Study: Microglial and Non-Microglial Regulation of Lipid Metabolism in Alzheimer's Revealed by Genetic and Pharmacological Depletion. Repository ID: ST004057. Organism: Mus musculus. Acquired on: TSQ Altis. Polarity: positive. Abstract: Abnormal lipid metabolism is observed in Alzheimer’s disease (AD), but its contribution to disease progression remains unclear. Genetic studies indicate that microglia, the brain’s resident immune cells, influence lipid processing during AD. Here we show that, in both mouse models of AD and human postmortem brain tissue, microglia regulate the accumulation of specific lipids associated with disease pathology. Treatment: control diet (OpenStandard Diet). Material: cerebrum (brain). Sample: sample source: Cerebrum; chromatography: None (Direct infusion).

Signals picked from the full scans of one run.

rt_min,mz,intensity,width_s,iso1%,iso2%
5.66,917.4,2.5e5,10,-,-
5.66,901.2,2.2e5,6,-,-
5.68,673.0,4.3e5,14,-,-
5.68,887.6,2.5e5,6,-,-
5.68,969.2,2.2e5,7,-,-
5.68,981.4,2.2e5,10,-,-
5.68,994.8,2.0e5,289,77,-
5.69,955.9,3.6e5,21,-,-
5.69,955.1,2.9e5,2,-,-
5.69,989.3,2.3e5,7,-,-
5.69,973.0,1.9e5,5,-,-
5.70,859.7,5.2e5,14,-,-
5.70,674.7,5.0e5,8,-,-
5.70,749.1,4.3e5,14,-,-
5.70,938.6,2.2e5,16,-,-
5.70,706.3,1.8e5,6,-,-
5.70,876.4,1.7e5,5,-,-
5.72,997.9,2.6e5,47,-,-
5.72,618.6,2.0e5,10,-,-
5.72,895.1,1.8e5,8,-,-
5.72,978.9,1.7e5,5,-,-
5.73,714.9,5.2e5,6,-,-
5.73,854.8,3.2e5,7,-,-
5.73,964.1,2.6e5,7,-,-
5.73,964.7,2.5e5,30,-,-
5.74,749.5,5.8e5,81,-,-
5.74,963.3,2.0e5,5,-,-
5.74,934.6,2.0e5,14,-,-
5.74,982.4,1.8e5,19,-,-
5.76,624.4,3.5e5,18,-,-
5.76,967.6,3.4e5,6,-,-
5.76,853.8,3.0e5,10,-,-
5.76,651.0,2.2e5,40,-,-
5.76,887.2,2.1e5,5,-,-
5.76,678.1,2.1e5,15,-,-
5.76,985.4,1.9e5,10,-,-
5.77,647.3,3.2e5,6,61,-
5.77,722.1,2.8e5,6,-,-
5.77,612.7,1.5e5,13,-,-
5.78,875.6,5.8e5,4,54,-
5.78,983.6,2.8e5,14,68,-
5.78,719.9,2.8e5,19,-,-
5.78,971.5,1.9e5,10,-,-
5.78,949.8,1.6e5,6,-,-
5.80,829.3,2.6e5,5,-,-
5.80,635.0,1.8e5,14,-,-
5.81,691.3,4.0e5,21,-,-
5.81,626.0,2.7e5,10,-,-
5.81,926.1,2.3e5,16,-,-
5.81,930.2,2.3e5,18,-,-
5.81,671.8,2.1e5,7,-,-
5.81,923.2,1.9e5,9,-,-
5.81,895.3,1.9e5,10,-,-
5.81,656.4,1.6e5,22,-,-
5.81,621.9,1.6e5,24,-,-
5.82,883.3,2.3e5,3,-,-
5.82,972.1,2.0e5,11,-,-
5.82,919.0,1.8e5,4,-,-
5.84,935.0,2.5e5,8,-,-
5.84,987.8,2.4e5,51,-,-
5.84,949.5,2.2e5,18,-,-
5.84,980.7,1.9e5,27,-,-
5.84,890.2,1.6e5,7,-,-
5.85,747.1,5.1e5,5,-,-
5.85,678.5,4.3e5,4,-,-
5.85,967.9,2.4e5,23,-,-
5.85,940.6,2.3e5,42,-,-
5.85,924.5,2.2e5,10,-,-
5.85,906.2,2.0e5,11,-,-
5.85,922.4,1.9e5,10,-,-
5.85,955.3,1.7e5,9,-,-
5.86,659.2,4.7e5,7,-,-
5.86,690.7,2.6e5,11,-,-
5.86,950.4,2.1e5,5,-,-
5.86,726.9,2.0e5,6,-,-
5.88,912.0,3.1e5,11,-,-
5.88,713.8,2.9e5,7,-,-
5.88,638.5,2.4e5,21,-,-
5.88,989.4,2.2e5,18,-,-
5.88,988.6,2.1e5,34,-,-
5.88,995.9,1.9e5,15,-,-
5.88,934.4,1.8e5,6,-,-
5.88,664.5,1.8e5,26,-,-
5.88,863.1,1.8e5,10,-,-
5.89,653.4,1.1e6,3,-,-
5.89,969.9,2.9e5,38,-,-
5.89,929.2,2.1e5,11,-,-
5.89,640.3,2.0e5,29,-,-
5.91,707.5,8.9e5,5,-,-
5.91,672.7,3.8e5,19,-,-
5.91,974.9,3.5e5,18,-,-
5.91,872.0,3.2e5,22,82,-
5.91,639.3,2.6e5,12,-,-
5.91,937.8,2.0e5,16,-,-
5.92,917.7,2.9e5,38,-,-
5.92,962.0,2.2e5,38,-,-
5.92,957.3,1.9e5,7,-,-
5.92,959.0,1.8e5,6,-,-
5.92,665.1,1.8e5,42,-,-
5.93,965.9,4.3e5,7,-,-
5.93,710.3,3.5e5,5,-,-
5.93,897.3,2.4e5,13,-,-
5.93,970.4,2.2e5,4,-,-
5.93,947.1,1.9e5,7,-,-
5.95,718.0,2.5e5,7,-,-
5.95,904.9,2.5e5,15,-,-
5.95,620.2,2.3e5,10,-,-
5.95,898.1,2.3e5,6,-,-
5.95,981.0,2.2e5,7,-,-
5.95,667.8,2.1e5,7,-,-
5.95,977.4,2.0e5,8,-,-
5.96,957.8,4.1e5,16,67,-
5.96,934.8,2.8e5,34,-,-
5.96,933.5,2.5e5,14,-,-
5.96,983.2,2.2e5,14,-,-
5.96,911.2,2.1e5,10,-,-
5.96,992.9,2.1e5,12,-,-
5.96,931.3,1.9e5,7,-,-
5.96,974.5,1.9e5,7,-,-
5.97,985.8,2.6e5,46,-,-
5.97,728.2,2.4e5,22,-,-
5.97,936.8,2.0e5,29,-,-
5.97,958.3,1.8e5,4,-,-
5.97,949.2,1.7e5,7,-,-
5.99,869.8,9.0e5,4,78,-
5.99,731.8,3.4e5,9,-,-
5.99,853.1,1.9e5,6,-,-
6.00,986.7,3.7e5,27,-,-
6.00,986.1,3.6e5,5,-,-
6.00,685.8,3.2e5,14,-,-
6.00,929.6,2.9e5,42,-,-
6.00,998.1,2.3e5,4,-,-
6.00,928.2,2.3e5,32,-,-
6.00,636.9,2.0e5,9,-,-
6.00,926.5,1.9e5,8,-,-
6.01,945.8,4.3e5,42,-,-
6.01,892.8,3.1e5,14,-,-
6.01,944.2,2.8e5,9,-,-
6.01,917.4,2.3e5,6,-,-
6.01,966.8,2.1e5,46,-,-
6.01,989.0,2.1e5,7,-,-
6.01,698.7,2.0e5,5,-,-
6.03,979.7,4.7e5,3,-,-
6.03,891.6,3.1e5,37,-,-
6.03,911.7,3.1e5,62,-,-
6.03,880.2,2.4e5,13,-,-
6.03,984.0,2.3e5,10,-,-
6.03,939.1,2.2e5,6,-,-
6.03,978.5,2.1e5,34,-,-
6.03,975.8,2.1e5,12,-,-
6.03,951.5,1.9e5,36,-,-
6.03,963.4,1.6e5,11,-,-
6.04,943.4,2.2e5,10,-,-
6.04,609.1,2.0e5,10,-,-
6.04,921.3,1.9e5,10,-,-
6.05,912.4,3.5e5,9,-,-
6.05,880.9,2.8e5,11,-,-
6.05,956.8,2.7e5,42,-,-
6.05,996.6,2.7e5,19,-,-
6.05,935.4,2.6e5,14,-,-
6.05,968.5,2.4e5,10,-,-
6.05,937.3,2.4e5,3,89,-
6.05,984.9,2.4e5,44,-,-
6.05,926.7,2.3e5,41,-,-
6.05,888.0,2.3e5,11,-,-
6.05,846.1,1.9e5,6,-,-
6.07,656.6,3.7e5,9,-,-
6.07,676.5,3.0e5,21,-,-
6.07,955.5,2.2e5,42,-,-
6.07,925.2,2.2e5,16,-,-
6.07,705.0,2.0e5,6,-,-
6.07,881.5,2.0e5,6,-,-
6.07,656.1,1.9e5,15,-,-
6.07,642.1,1.7e5,12,-,-
6.08,941.0,5.1e5,6,82,-
6.08,907.0,2.6e5,4,-,-
6.08,903.1,2.3e5,8,-,-
6.08,730.1,2.3e5,6,-,-
6.08,944.7,2.3e5,74,-,-
6.08,920.4,2.0e5,19,-,-
6.08,877.1,2.0e5,10,-,-
6.09,873.7,4.2e5,22,-,-
6.09,902.3,2.0e5,6,-,-
6.09,863.2,1.9e5,7,-,-
6.09,960.5,1.8e5,21,-,-
6.11,828.1,2.9e5,9,-,-
6.11,611.8,1.7e5,6,-,-
6.12,626.4,4.3e5,10,-,-
6.12,890.1,3.3e5,16,-,-
6.12,922.1,1.7e5,10,-,-
6.13,866.7,7.4e5,42,-,-
6.13,885.6,4.1e5,14,-,-
6.13,826.2,3.1e5,10,-,-
6.13,895.0,2.7e5,11,-,-
6.13,994.7,2.3e5,19,-,-
6.13,999.5,2.1e5,6,-,-
6.13,650.6,2.0e5,8,-,-
6.15,924.0,2.3e5,26,-,-
6.15,960.1,2.2e5,22,-,-
6.15,932.0,2.1e5,26,-,-
6.15,975.4,1.7e5,14,-,-
6.16,939.9,3.5e5,11,-,-
6.16,884.2,2.5e5,6,-,-
6.17,901.8,3.8e5,19,-,-
6.17,948.6,2.6e5,20,-,-
6.17,972.7,2.5e5,49,-,-
6.17,950.2,2.5e5,5,91,-
6.17,985.6,2.5e5,13,-,-
6.17,639.4,2.4e5,30,-,-
6.17,957.1,1.8e5,13,-,-
6.19,666.6,3.7e5,5,-,-
6.19,997.7,2.8e5,31,91,-
6.19,908.9,2.5e5,7,-,-
6.19,677.8,2.2e5,9,-,-
6.19,951.9,2.1e5,42,-,-
6.19,982.8,2.0e5,29,-,-
6.19,664.5,2.0e5,19,-,-
6.20,672.7,4.2e5,14,-,-
6.20,665.5,4.2e5,4,-,-
6.20,864.5,3.2e5,8,-,-
6.20,637.5,2.9e5,38,-,-
6.20,930.6,2.3e5,6,-,-
6.20,933.1,1.9e5,12,-,-
6.21,705.5,2.8e5,55,-,-
6.21,641.0,2.3e5,19,-,-
6.21,982.2,2.0e5,14,-,-
6.21,648.8,1.9e5,9,-,-
6.23,922.6,4.0e5,7,-,-
6.23,716.8,4.0e5,6,-,-
6.23,921.7,3.1e5,37,-,-
6.23,971.2,2.4e5,7,-,-
6.23,990.9,2.4e5,11,-,-
6.23,728.0,1.7e5,10,-,-
6.24,651.5,3.4e5,23,-,-
6.24,895.6,3.0e5,10,-,-
6.24,609.5,2.7e5,42,-,-
6.24,909.5,2.4e5,23,-,-
6.24,721.0,1.9e5,6,-,-
6.25,969.8,4.1e5,34,-,-
6.25,891.8,3.4e5,34,-,-
6.25,707.2,2.9e5,9,-,-
6.25,946.3,2.9e5,7,-,-
6.25,873.0,2.5e5,7,-,-
6.25,950.7,2.3e5,36,-,-
6.25,963.1,2.0e5,30,-,-
6.27,981.3,3.7e5,7,-,-
6.27,846.0,2.8e5,8,-,-
6.27,987.4,2.1e5,10,-,-
6.27,635.9,2.0e5,18,-,-
6.28,843.6,7.9e5,7,-,-
6.28,970.4,2.3e5,20,-,-
6.28,997.5,2.2e5,10,-,-
6.28,618.7,2.2e5,4,-,-
6.28,690.3,2.2e5,19,-,-
6.28,986.2,1.9e5,5,-,-
6.29,641.5,6.0e5,6,-,-
6.29,944.8,5.2e5,6,-,-
6.29,944.0,4.8e5,8,-,-
6.29,691.2,3.6e5,10,-,-
6.29,747.8,3.1e5,7,-,-
6.29,910.0,2.7e5,16,-,-
6.29,663.2,2.7e5,12,-,-
6.29,946.8,2.6e5,33,-,-
6.29,912.3,2.5e5,9,-,-
6.29,992.8,2.3e5,12,-,-
6.29,640.6,2.1e5,20,-,-
6.29,664.2,1.9e5,8,-,-
6.31,690.6,2.6e5,36,-,-
6.31,937.1,2.2e5,12,-,-
6.31,909.1,2.2e5,3,-,-
6.31,686.3,2.2e5,11,-,-
6.32,878.8,2.4e5,26,-,-
6.32,972.4,2.2e5,22,-,-
6.32,991.2,2.0e5,14,-,-
6.32,650.0,1.5e5,6,-,-
6.33,701.8,4.6e5,11,-,-
6.33,891.3,3.1e5,7,-,-
6.33,921.2,2.6e5,11,-,-
6.33,964.1,2.3e5,14,-,-
6.33,983.7,2.2e5,18,-,-
6.33,962.2,1.9e5,23,-,-
6.33,639.7,1.7e5,10,-,-
6.35,699.6,7.7e5,4,-,-
6.35,713.9,2.9e5,5,-,-
6.35,705.8,2.5e5,4,-,-
6.35,905.9,2.4e5,6,-,-
6.36,612.3,4.7e5,6,-,-
6.36,995.8,2.6e5,26,-,-
6.36,927.6,2.5e5,14,-,-
6.36,948.1,2.3e5,22,69,-
6.36,878.2,2.2e5,13,-,-
6.36,977.6,2.2e5,59,-,-
6.36,946.4,2.1e5,8,-,-
6.37,643.5,5.0e5,75,-,-
6.37,943.7,3.2e5,26,-,-
6.37,932.7,2.8e5,33,-,-
6.37,925.8,2.4e5,18,-,-
6.37,667.1,2.3e5,11,-,-
6.37,950.0,2.1e5,5,-,-
6.37,905.2,1.8e5,6,-,-
6.39,894.4,2.5e5,12,-,-
6.39,939.0,2.1e5,20,-,-
6.40,907.9,3.9e5,38,-,-
6.41,658.4,2.8e5,15,-,-
6.41,823.3,2.4e5,3,-,-
6.41,666.1,2.2e5,17,-,-
6.41,876.0,2.0e5,14,-,-
6.41,871.3,1.6e5,5,-,-
6.43,965.1,2.8e5,5,84,-
6.43,940.0,2.6e5,22,-,-
6.43,624.4,2.2e5,35,-,-
6.44,714.6,4.3e5,21,-,-
6.44,824.9,3.2e5,15,-,-
6.44,895.4,2.7e5,10,-,-
6.44,995.3,2.6e5,11,-,-
6.44,677.2,2.3e5,18,-,-
6.44,947.1,1.9e5,6,-,-
6.45,863.5,3.0e5,13,-,-
6.45,637.2,2.6e5,15,-,-
6.45,971.5,2.5e5,20,-,-
6.45,997.5,2.2e5,16,-,-
6.45,668.7,1.9e5,15,-,-
6.47,899.3,5.1e5,6,-,-
6.47,886.7,4.1e5,18,-,-
6.47,929.8,2.8e5,10,-,-
6.47,988.9,2.4e5,34,-,-
6.47,728.0,2.3e5,6,-,-
6.47,711.9,2.3e5,5,-,-
6.47,883.3,2.3e5,4,-,-
6.47,931.5,2.1e5,5,-,-
6.47,966.7,2.1e5,6,92,-
6.47,985.2,1.7e5,9,-,-
6.48,625.5,5.6e5,10,-,-
6.48,626.5,4.4e5,4,-,-
6.48,663.5,3.1e5,14,-,-
6.48,861.3,2.5e5,7,-,-
6.48,620.7,1.9e5,5,-,-
6.48,641.9,1.8e5,24,-,-
6.49,731.1,4.7e5,10,-,-
6.49,941.6,3.5e5,7,-,-
6.49,890.6,3.0e5,37,-,-
6.49,926.9,2.3e5,24,-,-
6.49,977.2,2.2e5,25,-,-
6.49,978.8,1.9e5,20,-,-
6.49,960.5,1.7e5,6,-,-
6.51,937.8,3.6e5,40,-,-
6.51,911.9,3.1e5,18,-,-
6.51,859.4,2.5e5,5,-,-
6.51,985.7,2.4e5,13,-,-
6.52,747.5,1.4e6,6,67,-
6.52,881.8,6.5e5,8,-,-
6.52,855.9,4.0e5,6,-,-
6.52,878.5,2.6e5,15,-,-
6.52,910.6,2.6e5,16,-,-
6.52,917.9,2.6e5,31,-,-
6.52,667.1,2.1e5,6,-,-
6.52,991.7,2.1e5,68,-,-
6.52,873.1,1.8e5,7,-,-
6.53,934.0,2.6e5,7,-,-
6.53,961.4,2.3e5,3,-,-
6.53,965.5,2.2e5,7,-,-
6.53,705.9,2.1e5,6,-,-
6.53,973.3,2.1e5,22,-,-
6.53,951.7,1.9e5,10,-,-
6.53,672.3,1.7e5,10,-,-
6.55,828.7,9.5e5,21,-,-
6.55,778.9,3.8e5,6,-,-
6.55,998.5,2.2e5,14,-,-
6.56,876.9,2.3e5,10,-,-
6.56,855.3,2.2e5,6,-,-
6.56,654.9,1.9e5,14,-,-
6.56,893.2,1.7e5,6,-,-
6.57,825.6,4.2e5,30,-,-
6.57,958.7,3.9e5,16,-,-
6.57,937.5,2.7e5,14,-,-
6.57,720.7,2.5e5,24,-,-
6.57,890.9,2.3e5,11,-,-
6.57,962.7,2.1e5,38,-,-
6.57,909.1,2.1e5,8,-,-
6.59,882.7,3.1e5,71,-,-
6.59,948.0,2.0e5,19,-,-
6.60,955.7,5.2e5,6,72,-
6.60,673.9,3.7e5,7,-,-
6.60,890.1,2.5e5,9,-,-
6.60,982.7,2.1e5,22,-,-
6.60,609.9,1.9e5,5,-,-
6.61,826.7,8.0e5,21,-,-
6.61,637.1,2.3e5,10,-,-
6.61,918.4,1.9e5,7,-,-
6.61,620.1,1.6e5,16,-,-
6.63,866.3,3.5e5,6,-,-
6.63,931.0,2.6e5,11,-,-
6.63,639.2,2.6e5,18,-,-
6.63,862.9,2.5e5,14,-,-
6.63,874.9,2.3e5,36,-,-
6.63,924.6,2.1e5,6,-,-
6.63,992.3,2.1e5,24,-,-
6.63,665.7,1.7e5,7,-,-
6.64,903.6,6.4e5,7,32,-
6.64,944.3,2.4e5,10,-,-
